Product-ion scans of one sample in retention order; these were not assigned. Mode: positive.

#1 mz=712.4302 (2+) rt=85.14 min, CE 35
strong (>30%): 541.4781
weak (<5%): 343.4105

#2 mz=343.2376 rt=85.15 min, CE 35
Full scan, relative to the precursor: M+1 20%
strong (>30%): 284.2056 205.0662 243.1051 326.2604
medium (5-30%): 186.0324 233.1490 245.1286 325.2986 193.0798 200.1538 272.2787 219.1423 172.1196 244.2220 298.2657 228.1145 188.0780 230.2372 308.3379 259.1887 214.1094 160.1165 242.1798 162.1145
weak (<5%): 301.3464 176.0719 270.2263 256.3126

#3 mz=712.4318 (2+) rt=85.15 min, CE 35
strong (>30%): 541.2199
weak (<5%): 343.3156

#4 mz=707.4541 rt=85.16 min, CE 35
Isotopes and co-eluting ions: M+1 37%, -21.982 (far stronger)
strong (>30%): 365.3287
medium (5-30%): 535.4553 533.6100 534.6791 689.4571
weak (<5%): 536.3604 619.7129 343.2587 559.2151 676.2722 697.1475

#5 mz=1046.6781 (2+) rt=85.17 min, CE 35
strong (>30%): 1003.5022 1028.8217 1014.2516 740.6356 703.5995 1002.0719 616.4669 603.2932 385.2242 925.9121

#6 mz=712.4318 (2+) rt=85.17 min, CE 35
strong (>30%): 541.4649
weak (<5%): 343.3343

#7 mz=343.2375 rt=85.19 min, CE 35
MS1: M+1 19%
strong (>30%): 284.1895 205.1496 243.1320 326.2621
medium (5-30%): 186.0195 233.1814 325.3508 245.1343 193.1944 200.2008 272.2666 172.0815 219.1624 298.3510 244.1664 230.1808 228.1230 188.1597 259.1577 308.2734 160.1149 214.1695 301.3156
weak (<5%): 176.0464 270.2292 162.0009 174.0386 231.2097

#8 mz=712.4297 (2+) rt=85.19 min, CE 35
strong (>30%): 541.4507
weak (<5%): 343.3889

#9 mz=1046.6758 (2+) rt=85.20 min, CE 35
strong (>30%): 704.6635 667.4108 1028.3989 899.7560 1002.4037 836.3171 1004.9851 743.3671 814.3804 846.4639 1046.6702 1003.2703 732.5897 992.9231 961.8040 639.6615

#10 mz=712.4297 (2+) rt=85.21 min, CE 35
strong (>30%): 541.3914 541.9971
weak (<5%): 400.2620 243.0113 343.3721 742.1053 342.2514

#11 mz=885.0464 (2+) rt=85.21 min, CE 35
strong (>30%): 713.2314
medium (5-30%): 737.3713
weak (<5%): 577.4387 541.9594 806.6971 342.3088 742.3577 741.3735 866.5272 843.3953 400.3563 739.5425 852.5237

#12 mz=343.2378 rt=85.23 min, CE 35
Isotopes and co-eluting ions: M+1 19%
strong (>30%): 284.2178 205.0848 243.1340 326.2204
medium (5-30%): 186.0075 233.1275 245.1596 193.0938 325.2670 200.1984 272.2600 172.0589 219.1448 298.2629 228.1333 244.1835 230.2107 214.1602 308.2326 187.9899 259.1799 160.0575 301.3210 242.1656
weak (<5%): 176.1181 162.0946 256.2391 174.0750

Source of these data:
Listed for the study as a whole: Petroselinum crispum, blank sample
Acquired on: LTQ-FT (Thermo Fisher Scientific)
Run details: treatment: cultivation shelf grown; tissue: root; cultivar: Paramount; organism: Petroselinum crispum
Title: LC-MS analysis of parsley
Repository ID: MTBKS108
